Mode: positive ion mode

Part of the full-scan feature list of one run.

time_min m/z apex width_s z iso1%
5.84 719.223 5.3e1 4 - -
5.85 219.104 3.7e1 4 - -
5.89 141.959 4.5e1 7 - -
5.90 775.205 5.8e1 4 - -
5.91 831.233 5.6e1 5 - -
5.92 1209.407 6.5e1 5 - -
5.92 1294.009 2.8e1 4 - -
5.93 329.984 6.0e1 3 - -
5.93 237.959 5.7e1 5 - -
5.93 121.029 3.9e1 4 - -
5.93 233.988 2.7e1 4 - -
5.94 139.039 7.6e1 4 - -
5.94 1469.813 4.0e1 5 - -
5.94 323.124 1.9e1 3 - -
5.94 110.018 1.9e1 11 - -
5.95 689.207 5.8e1 4 - -
5.95 1278.650 2.6e1 3 - -
5.96 341.144 3.5e1 5 - -
6.00 745.199 3.4e1 3 - -
6.00 741.195 3.6e1 6 - -
6.01 211.135 5.7e1 4 - -
6.02 186.960 3.3e1 8 - -
6.03 186.956 2.6e1 6 - -
6.04 154.987 1.9e1 3 - -
6.05 422.230 2.4e1 4 - -
6.06 631.163 4.2e1 4 - -
6.07 469.114 5.7e1 4 - -
6.08 599.129 4.4e1 4 - -
6.08 777.217 2.0e1 4 - -
6.09 353.085 3.8e1 6 - -
6.09 557.167 3.7e1 4 - -
6.10 828.272 2.7e1 5 - -
6.10 681.177 2.0e1 3 - -
6.11 827.283 4.4e1 4 - -
6.11 761.186 3.8e1 4 1 61
6.11 186.959 3.3e1 6 - -
6.12 671.198 8.8e1 5 - -
6.12 141.963 3.4e1 7 - -
6.13 331.081 6.0e1 5 - -
6.13 829.289 4.5e1 6 - -
6.13 527.156 3.8e1 5 - -
6.14 711.184 6.1e1 3 1 54
6.14 393.082 3.9e1 5 - -
6.15 629.129 7.0e1 4 - -
6.15 630.140 4.4e1 4 - -
6.15 509.146 2.2e1 5 - -
6.16 817.242 2.2e1 5 - -
6.17 982.973 2.2e1 5 - -
6.22 478.149 2.9e1 3 - -
6.24 801.230 5.4e1 6 - -
6.25 659.205 3.8e1 4 - -
6.26 111.985 1.9e1 14 - -
6.29 331.083 5.0e1 6 - -
6.29 509.143 4.9e1 4 - -
6.31 714.290 5.4e1 4 1 48
6.32 257.228 4.5e1 3 - -
6.32 283.242 3.0e1 5 - -
6.32 463.309 3.0e1 4 - -
6.32 510.148 2.0e1 4 - -
6.33 301.254 8.1e1 5 1 21
6.33 179.144 8.1e1 3 - -
6.33 161.133 4.5e1 4 - -
6.33 711.195 3.3e1 3 - -
6.34 482.311 4.1e1 6 - -
6.35 613.162 4.9e1 4 - -
6.37 515.119 4.7e1 4 - -
6.38 457.109 4.6e1 3 - -
6.40 605.295 4.3e1 5 - -
6.40 808.211 3.1e1 5 - -
6.41 810.283 6.9e1 2 - -
6.41 281.230 6.4e1 4 - -
6.41 779.233 5.5e1 5 - -
6.41 1539.478 5.5e1 3 1 54
6.41 817.191 4.9e1 4 - -
6.41 833.159 4.2e1 4 - -
6.41 743.216 3.2e1 3 1 47
6.41 858.276 2.7e1 4 - -
6.41 1383.545 2.5e1 3 - -
6.42 255.214 5.2e1 5 - -
6.42 177.057 4.5e1 6 - -
6.42 1384.528 2.4e1 2 - -
6.42 600.341 2.4e1 4 - -
6.43 806.193 5.0e1 4 2 85
6.43 760.230 3.2e1 4 - -
6.43 417.076 2.7e1 5 - -
6.46 269.140 5.3e1 4 - -
6.48 729.205 8.5e1 4 - -
6.48 186.960 3.9e1 19 - -
6.49 166.088 2.7e1 4 - -
6.54 115.963 1.9e1 5 - -
6.56 130.968 6.4e1 93 - -
6.57 112.017 3.0e1 20 - -
6.60 186.956 3.9e1 5 - -
6.60 158.003 2.0e1 10 - -
6.61 549.301 6.8e1 4 - -
6.61 315.235 5.6e1 5 - -
6.62 513.302 2.7e1 4 - -
6.63 769.370 3.6e1 6 - -
6.63 111.984 2.6e1 4 - -
6.64 550.306 2.8e1 4 - -
6.64 764.407 1.9e1 6 - -
6.65 567.318 3.6e1 5 - -
6.65 301.253 2.4e1 7 - -
6.69 169.980 2.0e1 9 - -
6.70 141.961 4.3e1 38 - -
6.70 110.019 1.9e1 12 - -
6.76 843.234 3.8e1 5 - -
6.76 145.932 1.9e1 5 - -
6.81 112.016 2.9e1 19 - -
6.81 111.987 2.3e1 9 - -
6.90 186.956 3.7e1 10 - -
6.91 141.960 4.4e1 5 - -
6.93 111.982 2.3e1 6 - -
6.95 1704.903 2.0e1 6 - -
6.96 186.960 4.1e1 9 - -
6.98 415.157 2.1e1 3 - -
6.98 600.313 2.1e1 5 - -
7.02 141.962 4.3e1 13 - -
7.02 631.140 1.9e1 3 - -
7.03 557.171 4.8e1 6 - -
7.04 497.142 8.4e1 7 - -
7.04 601.314 2.1e1 5 - -
7.05 111.984 2.2e1 5 - -
7.07 601.323 2.0e1 4 - -
7.08 330.076 3.5e1 5 - -
7.08 714.074 3.3e1 2 - -
7.09 645.288 2.3e1 7 - -
7.09 333.093 4.5e1 4 - -
7.09 715.065 3.0e1 5 - -
7.10 549.133 5.2e1 4 1 50
7.11 839.235 2.2e1 6 - -
7.12 529.151 4.3e1 4 - -
7.14 712.219 6.8e1 4 - -
7.14 529.161 4.6e1 5 - -
7.14 115.966 1.9e1 21 - -
7.15 257.193 7.4e1 6 - -
7.15 374.287 6.4e1 6 - -
7.15 307.092 5.0e1 6 - -
7.15 360.274 4.9e1 7 - -
7.15 267.068 3.9e1 4 - -
7.15 301.074 2.8e1 5 - -
7.15 695.394 2.7e1 3 - -
7.15 149.133 8.2e1 7 - -
7.15 385.154 8.0e1 7 - -
7.15 177.129 5.3e1 7 - -
7.15 235.172 5.1e1 5 - -
7.15 311.225 4.1e1 6 - -
7.15 603.422 3.2e1 5 - -
7.15 506.347 2.5e1 4 - -
7.15 585.416 2.5e1 5 - -
7.15 239.179 2.3e1 3 - -
7.16 505.354 6.8e1 3 - -
7.17 265.222 1.9e1 4 - -
7.18 213.152 4.0e1 5 - -
7.18 475.344 1.9e1 5 - -
7.19 307.086 5.0e1 5 - -
7.19 277.209 2.7e1 6 - -
7.19 695.404 2.7e1 4 - -
7.19 594.284 2.7e1 5 - -
7.20 266.063 7.1e1 5 - -
7.20 159.118 4.3e1 6 - -
7.20 353.222 3.8e1 3 - -
7.20 267.063 3.7e1 4 - -
7.20 133.103 2.9e1 7 - -
7.20 1091.489 2.6e1 3 - -
7.20 239.176 2.1e1 2 - -
7.23 557.168 5.4e1 3 1 26
7.24 662.295 2.1e1 4 - -
7.25 497.147 6.2e1 7 - -
7.26 297.221 2.5e1 5 - -
7.26 661.296 3.8e1 3 - -
7.28 130.968 6.2e1 24 - -
7.28 659.136 3.9e1 6 - -
7.31 549.132 3.1e1 8 - -
7.31 331.087 2.8e1 4 - -
7.31 154.992 1.9e1 6 - -
7.31 186.959 4.3e1 10 - -
7.33 111.019 7.6e1 106 - -
7.33 141.962 4.1e1 14 - -
7.35 331.079 2.4e1 4 - -
7.37 113.965 7.3e1 134 1 13
7.37 111.985 2.5e1 18 - -
7.42 115.968 2.3e1 12 - -
7.44 473.140 1.9e1 7 - -
7.45 401.183 6.0e1 6 - -
7.45 396.220 2.7e1 6 - -
7.46 128.953 5.9e1 22 - -
7.48 141.959 3.8e1 6 - -
7.53 147.118 5.5e1 7 - -
7.53 285.064 2.2e1 3 - -
7.53 165.128 6.2e1 7 - -
7.53 251.129 2.3e1 4 - -
7.55 111.981 2.1e1 4 - -
7.56 377.306 1.9e1 6 - -
7.57 612.293 7.7e1 4 - -
7.57 684.468 5.5e1 7 - -
7.57 736.379 2.9e1 6 - -
7.57 1098.558 2.9e1 7 - -
7.57 167.145 2.9e1 7 - -
7.57 171.102 2.5e1 2 - -
7.57 883.464 1.9e1 3 - -
7.58 278.221 8.7e1 7 - -
7.58 159.117 6.4e1 3 - -
7.58 267.068 4.5e1 6 - -
7.58 686.458 1.9e1 6 - -
7.59 489.359 4.7e1 5 - -
7.59 481.313 3.9e1 3 - -
7.59 253.076 2.1e1 7 - -
7.59 177.130 6.1e1 7 - -
7.59 389.163 3.8e1 8 - -
7.59 607.456 2.6e1 6 - -
7.59 110.018 2.0e1 15 - -
7.60 213.147 7.4e1 8 - -
7.60 362.293 4.8e1 6 - -
7.62 159.120 5.1e1 4 - -
7.62 489.351 4.4e1 4 - -
7.62 369.199 4.0e1 5 - -
7.62 851.549 2.9e1 6 - -
7.62 259.209 2.9e1 7 - -
7.63 719.407 8.7e1 7 1 44
7.63 196.143 6.7e1 7 - -
7.63 376.303 5.8e1 4 - -
7.63 685.452 5.8e1 7 - -
7.63 1100.570 2.4e1 4 - -
7.64 151.114 3.3e1 7 - -
7.64 426.169 2.4e1 6 - -
7.64 699.444 2.3e1 4 - -
7.64 107.084 2.2e1 9 - -
7.64 308.096 2.0e1 3 - -
7.64 150.135 1.9e1 6 - -
7.64 301.254 3.1e1 6 - -
7.67 601.325 6.7e1 4 - -
7.68 133.102 5.4e1 13 - -
7.68 602.340 2.7e1 4 - -
7.69 452.225 3.6e1 4 - -
7.69 467.264 3.0e1 3 - -
7.69 496.211 2.9e1 3 - -
7.70 162.136 8.3e1 8 - -
7.70 484.242 6.2e1 6 - -
7.70 135.117 5.1e1 14 - -
7.70 750.313 3.1e1 4 - -
7.72 121.102 3.6e1 8 - -
7.72 268.078 3.3e1 8 - -
7.73 119.086 5.9e1 6 - -
7.73 487.235 3.8e1 5 - -
7.73 268.083 3.1e1 5 - -
7.74 453.273 6.1e1 3 - -
7.74 137.132 5.4e1 7 - -
7.74 749.300 4.8e1 6 - -
7.74 105.071 3.0e1 8 - -
7.74 239.075 3.0e1 4 - -
7.74 752.329 2.6e1 4 - -
7.74 481.243 2.0e1 4 - -
7.75 273.080 4.2e1 4 - -
7.75 280.095 2.6e1 7 - -
7.75 123.080 2.4e1 5 - -
7.75 309.104 2.2e1 5 - -
7.75 452.219 3.4e1 3 - -
7.75 272.089 2.0e1 4 - -
7.80 128.950 4.9e1 4 - -
7.80 141.965 4.8e1 3 - -
7.83 186.960 4.1e1 17 - -
7.83 115.966 2.5e1 23 - -
7.84 130.968 6.0e1 55 - -
7.86 111.983 2.4e1 9 - -
7.88 111.020 7.6e1 11 - -
7.89 682.274 2.8e1 3 - -
7.91 552.319 2.7e1 6 - -
7.92 505.274 4.3e1 6 - -
7.92 100.507 2.1e1 10 - -
7.93 680.264 3.5e1 7 - -
7.94 605.293 2.8e1 2 - -
7.96 602.353 4.3e1 6 - -
7.96 679.268 3.4e1 9 - -
7.97 641.255 3.7e1 7 - -
7.97 636.230 2.9e1 4 - -
7.98 505.283 3.7e1 8 - -
8.00 283.244 6.1e1 9 - -
8.00 299.243 3.9e1 9 - -
8.01 485.292 4.9e1 5 - -
8.01 565.297 2.5e1 4 - -
8.02 547.295 4.6e1 6 - -
8.02 636.241 3.3e1 3 - -
8.08 557.159 3.4e1 3 - -
8.10 110.017 2.0e1 12 - -
8.11 607.317 2.2e1 3 - -
8.12 549.310 3.4e1 4 - -
8.12 301.256 2.6e1 5 - -
8.13 557.168 3.7e1 8 - -
8.13 111.983 2.3e1 7 - -
8.14 139.988 2.4e1 8 - -
8.15 128.953 5.8e1 14 - -
8.15 186.958 4.6e1 13 - -
8.18 169.982 2.0e1 5 - -
8.21 141.961 4.8e1 33 - -
8.25 110.019 2.5e1 22 - -
8.28 111.984 2.5e1 8 - -
8.32 139.985 1.9e1 4 - -
8.34 115.968 2.1e1 6 - -
8.36 113.965 6.7e1 123 - -
8.42 111.985 2.6e1 11 - -
8.46 141.960 4.0e1 4 - -
8.52 139.989 2.0e1 11 - -
8.53 182.981 2.1e1 2 - -
8.56 265.106 3.8e1 6 - -
8.56 158.001 2.1e1 5 - -
8.57 141.963 5.0e1 12 - -
8.57 128.953 5.6e1 28 - -
8.61 110.018 3.4e1 27 - -
8.63 115.966 2.2e1 16 - -
8.64 115.962 2.1e1 7 - -
8.65 169.979 2.0e1 5 - -
8.67 432.240 3.0e1 4 - -
8.69 154.991 1.9e1 3 - -
8.70 186.959 4.6e1 28 - -
8.74 128.952 6.5e1 52 - -
8.74 141.963 5.0e1 6 - -
8.79 130.967 5.9e1 12 - -
8.84 154.993 2.2e1 18 - -
8.87 186.959 4.7e1 22 - -
8.88 130.968 5.6e1 39 - -
8.99 139.990 2.5e1 18 - -
9.00 115.966 2.5e1 22 - -
9.01 141.960 4.5e1 21 - -
9.07 425.138 5.0e1 3 - -
9.07 489.106 2.9e1 5 1 39
9.08 405.215 5.1e1 4 - -
9.09 489.245 3.2e1 4 - -
9.09 111.982 2.1e1 5 - -
9.12 467.230 4.4e1 3 - -
9.13 475.256 5.5e1 6 - -
9.13 222.050 2.0e1 6 - -
9.15 425.136 6.5e1 8 1 25
9.15 288.294 3.3e1 3 - -
9.15 147.068 2.7e1 5 - -
9.16 487.097 4.1e1 10 - -
9.17 369.168 6.0e1 11 - -
9.17 111.983 2.2e1 4 - -
9.17 491.111 2.1e1 4 - -
9.17 119.051 2.0e1 4 - -
9.17 440.095 2.0e1 6 - -
9.17 281.101 7.9e1 9 - -
9.17 486.096 7.0e1 10 - -
9.17 827.265 4.7e1 5 - -
9.19 489.111 3.5e1 4 - -
9.21 288.288 6.4e1 4 - -
9.23 139.990 2.0e1 4 - -
9.23 154.998 2.0e1 5 - -
9.26 258.243 2.6e1 5 - -
9.26 111.987 2.5e1 7 - -
9.34 275.205 2.3e1 9 - -
9.45 288.288 2.4e1 5 - -
9.50 111.982 2.7e1 7 - -
9.52 141.960 3.8e1 5 - -
9.56 111.985 2.3e1 10 - -
9.58 141.963 3.9e1 3 - -
9.60 186.960 4.6e1 35 - -
9.61 115.967 2.3e1 24 - -
9.62 154.994 2.0e1 7 - -
9.65 333.210 2.6e1 6 - -
9.66 275.205 3.2e1 5 - -
9.69 139.990 3.1e1 40 - -
9.71 1191.610 1.9e1 3 - -
9.72 130.970 4.4e1 9 - -
9.72 110.018 2.8e1 66 - -
9.72 953.304 2.9e1 4 - -
9.72 944.289 1.9e1 4 - -
9.76 1192.145 2.0e1 3 - -
9.77 948.318 2.2e1 4 - -
9.78 1191.629 4.8e1 8 - -
9.78 946.892 2.7e1 7 - -
9.78 1179.627 8.4e1 7 1 29
9.78 944.302 4.7e1 7 - -
9.78 944.697 4.0e1 6 - -
9.78 947.488 3.5e1 5 1 41
9.78 954.691 2.1e1 7 - -
9.79 953.496 6.1e1 8 1 40
9.79 1179.127 6.1e1 10 2 148
9.79 944.104 5.8e1 6 - -
9.79 947.284 3.3e1 3 1 61
9.79 1183.614 3.2e1 7 - -
9.79 948.108 3.1e1 3 - -
9.79 946.700 3.0e1 6 1 73
9.79 954.287 2.8e1 5 - -
9.79 957.901 2.0e1 4 - -
9.79 1184.117 1.9e1 4 - -
9.80 1191.384 6.9e1 6 1 32
9.80 943.899 6.7e1 6 1 32
9.80 953.095 4.9e1 8 1 77
9.80 943.497 4.7e1 6 1 93
9.80 1183.383 2.7e1 5 1 89
9.80 943.292 2.2e1 8 - -
9.80 143.962 2.2e1 7 - -
9.81 953.303 7.0e1 5 - -
9.81 1191.870 5.4e1 7 - -
9.81 1191.132 5.3e1 7 - -
9.81 1190.867 2.9e1 4 - -
9.81 952.902 2.1e1 3 - -
9.81 1192.612 2.0e1 5 - -
9.81 957.679 1.9e1 4 - -
